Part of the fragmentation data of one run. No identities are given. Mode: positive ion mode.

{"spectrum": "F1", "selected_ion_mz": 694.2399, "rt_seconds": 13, "mzs": [354.108,345.103,355.108,264.076,273.083,255.072,305.070,336.099,365.092,346.103,425.113,138.055], "intensities": [100,26,17,15,11,9,8,5,5,4,3,3]}

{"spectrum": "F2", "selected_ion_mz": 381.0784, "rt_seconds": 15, "mzs": [381.078,168.047,186.080], "intensities": [100,4,3]}

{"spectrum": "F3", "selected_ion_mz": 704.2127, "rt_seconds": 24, "mzs": [365.106,362.097,163.060,366.110,145.049,353.091,325.114], "intensities": [100,27,12,6,4,4,4]}

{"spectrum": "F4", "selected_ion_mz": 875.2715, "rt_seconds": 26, "mzs": [362.097,533.154,363.098,533.657,353.092], "intensities": [100,11,7,4,3]}

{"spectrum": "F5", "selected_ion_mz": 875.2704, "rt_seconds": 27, "mzs": [362.097,533.154,363.100,353.092,533.656], "intensities": [100,11,11,5,4]}

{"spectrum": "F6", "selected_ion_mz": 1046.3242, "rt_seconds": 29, "mzs": [362.097,533.154,365.104,533.657,363.100,325.113,534.160,343.123], "intensities": [100,41,22,18,10,9,7,4]}

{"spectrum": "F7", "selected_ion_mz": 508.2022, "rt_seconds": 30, "mzs": [120.081,166.086,365.105,149.059,145.050,131.050,163.058,167.089], "intensities": [100,63,17,7,4,4,3,3]}

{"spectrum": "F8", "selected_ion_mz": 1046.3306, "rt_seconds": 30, "mzs": [362.097,533.154,533.653,365.106,363.096,325.112,163.059,534.159,343.123], "intensities": [100,50,21,19,11,10,9,7,4]}

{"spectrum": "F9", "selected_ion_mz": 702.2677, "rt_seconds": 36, "mzs": [362.098,163.060,365.106,353.094,145.049,325.113,363.097,272.066,281.070,344.088,343.134,181.071,200.044,191.036], "intensities": [100,40,20,16,14,14,11,7,7,5,5,4,3,3]}

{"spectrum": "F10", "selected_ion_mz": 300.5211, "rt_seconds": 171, "mzs": [197.103,214.131,130.088,198.102,285.205,169.133,140.082,226.151,115.088,149.014,155.081,202.108,199.107,258.921,147.112,138.062,154.987,180.072,250.165,215.128,198.146,219.016], "intensities": [100,49,18,16,14,13,12,11,11,9,9,8,7,7,7,6,6,6,6,5,5,5]}

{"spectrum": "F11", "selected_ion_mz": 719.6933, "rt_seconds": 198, "mzs": [183.149,575.928,588.008,211.145,692.714,715.724,175.119,588.348,692.389,431.291,693.790,175.072,712.402,382.255,102.055,199.068,576.593,157.108,716.061,226.167,693.399,576.942], "intensities": [100,50,38,37,37,31,30,30,30,29,27,27,27,26,23,21,20,20,20,19,18,18]}

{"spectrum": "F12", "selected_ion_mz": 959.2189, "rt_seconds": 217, "mzs": [286.177,183.148,211.143,287.181,385.246,189.126,858.900,858.652,184.152,858.400], "intensities": [100,25,19,17,6,6,5,4,4,4]}

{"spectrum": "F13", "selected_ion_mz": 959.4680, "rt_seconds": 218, "mzs": [286.176,183.149,211.144,287.178,189.122,859.402,171.112,385.245,858.400,212.148], "intensities": [100,21,20,17,9,4,4,3,3,3]}

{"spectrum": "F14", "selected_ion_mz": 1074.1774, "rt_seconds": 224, "mzs": [286.175,211.145,979.128,385.244,979.459,189.123,896.740,940.429,287.178,980.118,845.721,184.148,940.782,644.012,903.417,888.531,902.720,886.855,599.402,132.990,212.144,814.680], "intensities": [100,27,16,12,9,9,8,7,6,5,5,5,4,4,4,4,4,4,4,3,3,3]}

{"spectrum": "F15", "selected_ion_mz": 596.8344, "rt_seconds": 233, "mzs": [226.119,244.167,217.134,120.080,582.363,171.114,285.204,507.225,198.124,199.114,341.148,591.839,592.353,583.362,460.234,169.132,245.129,197.101,115.092,181.098,488.217,230.113], "intensities": [100,80,69,61,50,46,42,37,32,29,27,27,25,25,24,24,23,22,22,22,21,20]}

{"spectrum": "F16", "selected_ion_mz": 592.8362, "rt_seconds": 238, "mzs": [226.119,244.166,444.236,217.134,582.357,339.204,120.080,197.103,341.145,507.223,171.113,214.131,129.105,198.123,484.789,296.173,185.093,227.122,583.832,245.128,574.833,488.214], "intensities": [100,71,46,45,44,39,36,35,32,32,27,26,25,25,23,23,19,19,19,18,17,16]}

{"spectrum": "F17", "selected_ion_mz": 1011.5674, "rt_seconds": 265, "mzs": [226.118,268.164,410.239,340.160,883.509,776.473,367.237,169.099,453.244,205.096,770.417,657.346,318.180,829.979,211.147,248.160,695.387,728.438,622.365,388.736,692.040,757.726], "intensities": [100,60,50,39,34,34,32,32,28,26,25,23,22,21,21,20,18,18,18,18,18,18]}

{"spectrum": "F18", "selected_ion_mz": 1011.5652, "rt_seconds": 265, "mzs": [226.118,367.235,268.168,883.501,453.241,770.421,340.159,566.333,198.129,410.241,169.097,318.182,889.555,776.460,211.146,578.324,753.396,975.562,830.484,523.322,780.446,169.132], "intensities": [100,69,60,57,46,46,45,43,43,39,39,35,31,30,28,28,25,25,24,23,22,22]}

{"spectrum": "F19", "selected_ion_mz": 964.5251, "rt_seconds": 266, "mzs": [226.116,339.202,964.533,507.228,906.491,454.269,906.990,569.353,656.385,198.120,732.329,845.421,849.944,441.251,671.868,907.492,488.213,328.163,310.215,961.478,850.953,508.221], "intensities": [100,63,60,46,38,30,28,26,23,22,22,21,20,19,19,18,18,17,17,17,15,15]}

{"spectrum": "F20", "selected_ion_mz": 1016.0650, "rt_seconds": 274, "mzs": [169.132,325.185,197.127,396.226,509.310,205.117,448.230,862.474,622.393,143.118,211.144,230.113,282.183,415.252,426.234,973.778,729.400,171.113,397.226,572.332,572.827,280.163], "intensities": [100,79,62,60,48,47,46,43,42,41,33,30,30,30,29,28,27,26,25,24,23,22]}

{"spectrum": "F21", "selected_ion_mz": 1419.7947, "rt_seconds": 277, "mzs": [310.212,183.148,213.159,211.143,423.295,552.320,1414.803,185.164,226.117,1415.048,1415.306,453.243,1419.811,354.176,1415.555,1415.800,1362.260,424.298,311.214,1361.764,1362.006,1414.564], "intensities": [100,87,75,60,47,43,37,35,33,28,24,24,24,23,23,18,16,16,15,15,15,15]}

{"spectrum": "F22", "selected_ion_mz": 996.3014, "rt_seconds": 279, "mzs": [226.119,211.144,183.150,473.241,268.164,410.238,198.125,566.326,367.234,340.164,578.301,245.129,344.195,480.322,227.105,120.082,169.097,233.128,136.076,318.148,453.245,692.374], "intensities": [100,66,64,44,39,34,33,32,31,30,29,28,26,26,25,25,24,24,23,21,21,21]}

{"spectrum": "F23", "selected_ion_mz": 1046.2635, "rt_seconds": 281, "mzs": [226.119,268.165,211.142,183.148,367.236,217.133,566.333,340.163,198.122,169.097,169.134,410.239,282.183,889.545,473.236,354.177,197.131,227.120,776.459,495.291,453.246,677.399], "intensities": [100,62,51,42,41,37,37,35,35,34,33,31,28,27,27,27,25,24,23,23,21,21]}

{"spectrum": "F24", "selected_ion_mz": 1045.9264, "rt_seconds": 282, "mzs": [226.120,211.144,183.150,268.164,410.239,453.244,233.130,245.128,473.236,340.162,136.075,282.181,169.099,566.332,1038.052,677.393,465.218,115.087,1037.542,367.233,480.316,776.461], "intensities": [100,69,67,66,46,46,42,39,39,37,36,34,32,32,29,29,28,27,25,25,25,24]}

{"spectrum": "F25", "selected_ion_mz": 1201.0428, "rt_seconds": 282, "mzs": [226.120,1136.604,1136.101,1143.640,1135.609,211.143,183.149,205.117,227.174,410.243,217.134,255.166,436.248,115.088,282.189,572.821,1127.216,310.213,552.305,233.129,437.217,311.200], "intensities": [100,66,48,44,39,38,37,33,33,30,29,28,28,28,27,26,26,26,26,25,25,25]}

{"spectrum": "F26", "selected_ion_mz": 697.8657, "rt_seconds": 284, "mzs": [226.119,136.078,227.103,183.149,217.133,340.187,211.145,245.133,129.104,318.144,410.244,169.096,231.123,282.179,233.128,473.240,115.089,341.192,209.094,120.083,425.254,578.296], "intensities": [100,62,55,52,45,42,39,37,33,31,31,29,26,25,23,23,22,22,21,21,20,19]}

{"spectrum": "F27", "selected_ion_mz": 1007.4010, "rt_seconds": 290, "mzs": [226.119,584.304,211.144,268.169,340.178,245.128,410.238,244.165,339.201,183.148,198.122,344.199,367.232,233.129,942.504,584.810,115.087,282.183,578.291,227.107,169.094,566.322], "intensities": [100,47,40,39,39,39,38,31,31,31,30,30,30,29,29,28,27,27,25,25,25,25]}

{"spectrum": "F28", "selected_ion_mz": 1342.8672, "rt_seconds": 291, "mzs": [367.236,410.237,226.119,566.328,584.305,318.147,268.168,340.163,1167.605,621.863,465.220,677.398,578.296,683.373,584.800,233.129,889.555,776.469,183.149,682.367,437.213,1168.608], "intensities": [100,91,87,76,74,67,63,61,59,51,51,48,47,46,44,42,42,39,38,37,37,36]}

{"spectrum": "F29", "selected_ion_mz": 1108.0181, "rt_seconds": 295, "mzs": [345.177,226.119,436.257,780.422,346.180,211.145,781.424,408.257,555.312,198.124,257.124,327.165,323.171,227.120,115.087,470.245,598.301,183.153,260.109,437.259,230.117,248.127], "intensities": [100,80,42,24,18,14,14,14,14,13,11,11,11,10,10,10,9,9,8,7,7,7]}

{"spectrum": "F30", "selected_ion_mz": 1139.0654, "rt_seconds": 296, "mzs": [226.118,341.182,436.254,905.481,323.171,211.143,183.149,1060.623,327.168,342.185,511.280,1059.627,598.294,437.255,309.155,408.259,366.140,533.308,324.174,227.117,906.495,624.364], "intensities": [100,42,28,21,19,17,15,14,13,13,13,12,11,9,8,8,8,8,8,8,8,7]}

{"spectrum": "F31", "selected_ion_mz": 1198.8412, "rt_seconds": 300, "mzs": [226.117,687.380,687.882,436.256,183.150,1059.620,323.170,624.372,688.388,511.285,598.297,469.276,470.244,211.145,244.165,640.375,1060.618,339.202,946.528,388.167,1190.419,198.122], "intensities": [100,81,62,42,33,29,27,26,24,22,22,22,20,19,19,18,17,16,15,14,13,13]}

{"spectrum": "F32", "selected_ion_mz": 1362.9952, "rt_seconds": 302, "mzs": [226.119,183.149,436.255,211.144,410.243,624.372,367.237,480.316,268.167,578.291,511.288,323.171,1059.626,408.259,339.206,327.167,209.092,453.249,572.830,169.131,566.331,324.181], "intensities": [100,45,42,41,38,30,28,27,27,24,23,22,22,19,19,17,17,17,16,16,16,16]}

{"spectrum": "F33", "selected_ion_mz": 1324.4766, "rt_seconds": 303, "mzs": [226.118,211.146,268.165,624.367,410.238,183.148,453.240,436.253,511.285,327.169,197.129,323.176,367.237,663.412,354.171,625.374,344.201,572.331,422.243,101.069,454.248,226.156], "intensities": [100,60,48,40,35,33,32,28,27,25,25,25,25,21,21,20,20,20,18,17,17,16]}

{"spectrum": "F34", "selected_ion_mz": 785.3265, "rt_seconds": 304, "mzs": [226.118,183.149,323.169,211.142,341.183,198.125,110.072,115.086,327.164,507.219,227.118,436.254,598.303,624.369,697.361,129.102,339.202,217.133,309.158,508.225,725.446,257.124], "intensities": [100,30,22,20,19,18,18,17,15,15,15,13,12,11,11,10,10,10,9,9,9,9]}

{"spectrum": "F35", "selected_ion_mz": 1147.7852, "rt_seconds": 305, "mzs": [226.118,211.146,436.253,183.149,197.129,268.163,198.124,217.132,323.172,470.251,115.087,327.168,473.238,245.129,889.532,624.367,309.155,565.305,471.240,136.075,339.204,367.235], "intensities": [100,53,52,44,35,34,33,28,26,26,25,22,22,22,22,21,19,18,18,17,17,16]}

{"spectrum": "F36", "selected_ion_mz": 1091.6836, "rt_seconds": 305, "mzs": [226.118,183.148,211.144,436.254,453.240,323.171,198.125,325.184,511.287,226.153,566.326,624.370,422.241,339.203,578.302,473.234,381.217,181.096,169.096,470.248,776.476,169.133], "intensities": [100,50,49,26,23,23,16,16,16,15,15,15,14,13,12,12,12,12,11,11,11,11]}

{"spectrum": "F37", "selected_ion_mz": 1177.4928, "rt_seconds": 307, "mzs": [226.119,341.182,436.255,211.143,183.148,598.303,342.185,905.491,1059.618,511.284,327.165,323.173,227.122,946.528,624.371,697.368,887.479,533.314,339.203,440.252,268.163,367.228], "intensities": [100,43,31,27,19,15,15,15,14,14,14,13,13,12,11,10,10,10,9,9,8,8]}

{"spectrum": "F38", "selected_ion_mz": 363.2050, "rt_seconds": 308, "mzs": [237.101,219.091,201.080,183.069,255.112,238.106], "intensities": [100,23,12,9,9,9]}

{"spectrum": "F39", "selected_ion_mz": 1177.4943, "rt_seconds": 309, "mzs": [226.117,341.182,183.149,436.255,211.142,598.304,511.287,323.171,408.256,1173.835,624.371,227.122,905.483,1060.626,198.124,342.182,327.173,721.418,422.238,257.126,697.384,729.393], "intensities": [100,40,31,28,27,17,16,16,16,16,15,14,13,13,12,12,11,11,10,10,10,10]}

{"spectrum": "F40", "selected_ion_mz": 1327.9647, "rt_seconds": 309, "mzs": [226.118,436.254,381.215,268.130,624.370,399.223,323.171,286.139,211.145,183.149,1143.655,598.302,511.285,327.166,470.240,371.227,437.259,1059.620,309.155,408.258,1060.584,625.374], "intensities": [100,71,66,65,65,61,57,53,49,45,36,36,32,28,27,27,27,27,26,24,23,21]}

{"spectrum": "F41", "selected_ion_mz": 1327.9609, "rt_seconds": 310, "mzs": [226.119,268.130,436.254,381.212,286.140,399.226,211.144,323.174,183.150,624.371,511.289,327.169,371.228,1060.615,507.225,598.302,470.241,1060.921,437.258,1143.657,185.091,309.156], "intensities": [100,79,73,67,61,49,46,41,39,36,33,31,28,28,27,27,25,24,22,21,21,20]}

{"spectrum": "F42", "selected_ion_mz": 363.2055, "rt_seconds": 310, "mzs": [237.100,219.091,201.079,238.104,255.110,220.096,183.068], "intensities": [100,22,14,14,7,5,5]}

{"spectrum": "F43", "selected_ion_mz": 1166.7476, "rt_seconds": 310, "mzs": [226.119,436.255,183.147,323.171,598.296,211.145,511.285,1059.632,640.872,583.833,1144.659,572.328,327.166,955.792,257.126,470.243,946.535,440.250,1143.644,473.770,784.953,862.475], "intensities": [100,68,37,33,33,32,29,25,23,22,22,22,21,21,21,21,21,20,20,20,20,20]}

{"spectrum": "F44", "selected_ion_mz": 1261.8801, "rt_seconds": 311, "mzs": [226.120,436.252,268.128,511.281,687.384,323.164,327.166,399.223,1144.660,688.893,687.887,183.152,598.299,600.300,493.282,353.219,1015.572,1072.067,1143.645,339.200,398.208,606.349], "intensities": [100,42,29,24,22,21,19,19,19,18,17,16,15,15,15,15,15,15,14,14,14,14]}

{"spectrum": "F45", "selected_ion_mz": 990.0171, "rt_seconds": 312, "mzs": [226.120,183.150,211.144,640.377,436.254,511.286,354.176,753.444,323.171,198.125,626.384,624.369,226.154,339.204,862.477,453.243,309.153,598.299,470.244,327.167,641.380,169.132], "intensities": [100,54,48,36,32,27,25,24,24,23,22,21,20,20,19,19,18,18,18,18,18,17]}

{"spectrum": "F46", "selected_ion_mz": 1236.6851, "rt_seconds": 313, "mzs": [226.119,341.183,436.252,342.186,399.221,905.488,906.499,268.130,211.143,286.141,511.286,1059.626,381.218,115.087,533.310,183.149,327.162,217.133,227.123,323.172,198.125,371.222], "intensities": [100,79,31,26,20,16,15,15,15,15,14,14,14,13,12,11,11,11,10,10,9,9]}

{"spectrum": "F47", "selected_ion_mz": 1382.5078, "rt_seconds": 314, "mzs": [1363.724,1364.727,226.119,268.165,244.164,410.240,183.148,367.234,578.298,566.329,480.318,211.146,473.243,453.249,1285.707,465.216,1167.600,961.476,736.360,245.130,1284.700,584.306], "intensities": [100,81,62,59,58,53,50,47,47,46,43,38,38,37,37,37,35,35,35,34,34,30]}

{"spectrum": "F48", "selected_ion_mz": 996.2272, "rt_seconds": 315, "mzs": [226.118,183.150,286.141,211.144,624.371,381.212,268.130,323.172,399.225,436.256,354.176,371.230,598.305,309.155,511.288,862.480,697.371,197.128,873.556,507.226,243.144,227.119], "intensities": [100,54,38,36,35,35,34,32,27,21,20,20,20,19,18,18,17,17,17,17,17,16]}

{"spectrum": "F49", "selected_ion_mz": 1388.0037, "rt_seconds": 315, "mzs": [1363.721,1364.725,736.368,1167.605,682.862,226.116,268.165,367.231,682.365,480.319,410.237,473.238,244.167,1168.625,1365.734,324.228,169.099,961.471,578.310,739.407,183.150,318.146], "intensities": [100,68,60,58,48,47,46,43,43,41,41,39,39,31,31,29,28,27,26,25,25,24]}

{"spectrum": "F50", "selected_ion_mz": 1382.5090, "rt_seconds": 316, "mzs": [1363.726,410.239,1364.732,226.117,578.298,566.328,736.365,1167.607,268.165,473.237,367.236,1284.699,465.215,453.244,460.217,183.150,1285.705,584.307,1365.732,211.143,480.318,169.096], "intensities": [100,75,72,56,54,50,48,47,46,42,39,38,35,34,34,34,34,33,32,32,32,31]}

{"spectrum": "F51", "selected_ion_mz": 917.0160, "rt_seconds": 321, "mzs": [226.119,183.150,354.176,211.144,226.157,511.287,624.370,753.443,436.252,422.239,583.837,327.166,470.240,129.102,212.144,257.121,217.135,698.378,426.236,169.134,626.385,323.172], "intensities": [100,70,53,48,29,28,26,24,24,24,23,23,23,21,21,21,21,20,20,20,20,20]}

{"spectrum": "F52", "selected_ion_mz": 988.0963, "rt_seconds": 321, "mzs": [226.119,211.145,183.147,436.258,624.374,323.173,227.120,640.881,640.371,511.285,197.127,198.124,873.553,507.227,354.172,327.172,464.223,440.249,115.086,753.443,339.207,444.237], "intensities": [100,45,44,34,26,26,25,24,23,23,23,20,19,18,18,17,16,15,15,15,14,14]}

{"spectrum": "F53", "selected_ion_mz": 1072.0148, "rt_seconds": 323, "mzs": [226.120,211.144,183.150,624.375,323.173,598.303,436.259,325.186,452.289,354.176,511.286,217.138,309.156,410.239,327.164,697.366,252.105,454.249,327.186,440.247,640.383,713.372], "intensities": [100,63,47,31,29,27,26,22,22,22,22,22,21,18,18,17,17,16,16,16,15,15]}

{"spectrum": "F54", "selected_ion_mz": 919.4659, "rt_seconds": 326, "mzs": [226.118,211.144,183.150,354.179,327.162,110.073,198.124,624.369,323.170,862.476,212.140,640.368,169.135,507.231,444.242,604.343,86.099,640.878,721.435,181.096,615.352,697.378], "intensities": [100,64,32,31,27,26,20,19,18,18,18,17,17,17,16,15,15,15,15,14,14,14]}

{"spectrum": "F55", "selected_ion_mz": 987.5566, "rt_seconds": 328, "mzs": [226.118,183.152,211.147,436.253,226.154,697.369,257.123,323.172,640.387,198.119,354.173,286.141,583.832,110.070,507.227,227.119,598.300,511.280,115.088,440.243,339.208,640.873], "intensities": [100,54,53,37,32,30,27,27,26,25,23,23,23,22,22,22,22,21,21,20,20,20]}

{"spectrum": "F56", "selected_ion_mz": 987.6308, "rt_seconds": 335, "mzs": [226.118,323.171,280.167,183.148,507.222,354.172,211.145,159.091,309.153,624.379,436.256,226.151,422.246,327.164,448.228,574.829,812.430,245.129,862.487,511.285,729.406,890.019], "intensities": [100,32,29,27,27,26,24,23,22,21,21,21,20,19,19,19,17,16,16,16,15,15]}

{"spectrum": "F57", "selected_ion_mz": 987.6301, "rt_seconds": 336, "mzs": [226.119,211.142,183.151,511.286,507.227,181.093,436.249,640.366,598.310,227.124,753.441,169.133,197.128,493.279,640.877,437.257,626.378,396.226,624.368,890.015,452.285,130.067], "intensities": [100,42,36,30,26,26,26,24,23,23,22,21,21,20,20,18,17,17,17,17,16,16]}

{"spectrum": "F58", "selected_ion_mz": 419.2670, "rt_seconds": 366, "mzs": [265.132,247.122,229.113,283.143,211.101,266.137,248.127,419.265], "intensities": [100,59,15,12,12,11,6,3]}

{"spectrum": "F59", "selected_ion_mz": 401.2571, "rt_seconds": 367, "mzs": [265.133,247.121,211.100,229.112,266.136,283.146,249.155,248.126,267.139], "intensities": [100,67,16,15,10,7,7,6,4]}

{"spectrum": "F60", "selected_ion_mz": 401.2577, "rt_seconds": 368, "mzs": [265.133,247.122,229.114,211.100,266.137,283.146,248.124,230.116,255.108,249.117,288.144,247.082,359.249], "intensities": [100,63,17,15,12,11,6,5,4,4,4,3,3]}

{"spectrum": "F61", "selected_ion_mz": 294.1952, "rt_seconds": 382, "mzs": [275.155,149.011,131.002,167.022,257.146,223.052,219.173,112.991,103.028,237.114,276.164,121.103,279.145,239.129,95.050,222.124,189.116,73.949,137.055,112.026,172.928,165.132], "intensities": [100,79,64,47,43,33,28,25,25,17,15,14,13,12,12,12,12,11,11,11,11,11]}

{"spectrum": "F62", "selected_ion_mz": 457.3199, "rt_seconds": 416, "mzs": [275.153,293.163,257.143,276.156,239.132,294.167,277.184,258.146,311.174], "intensities": [100,37,24,15,15,7,5,5,4]}

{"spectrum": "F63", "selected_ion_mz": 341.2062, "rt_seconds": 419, "mzs": [275.154,341.205,293.163,189.003,239.129,172.989,128.967,301.136,294.167,257.142,191.000,276.160,83.092,185.032,221.109,160.006,241.138,187.033,223.020,95.087,261.131,145.009], "intensities": [100,59,30,28,19,17,10,10,10,9,9,9,8,8,7,7,7,7,7,7,7,7]}

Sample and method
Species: Homo sapiens
Instrument: maXis
Clinical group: healthy
Extract: methanol-water (4:1)
Material: breast milk
Method: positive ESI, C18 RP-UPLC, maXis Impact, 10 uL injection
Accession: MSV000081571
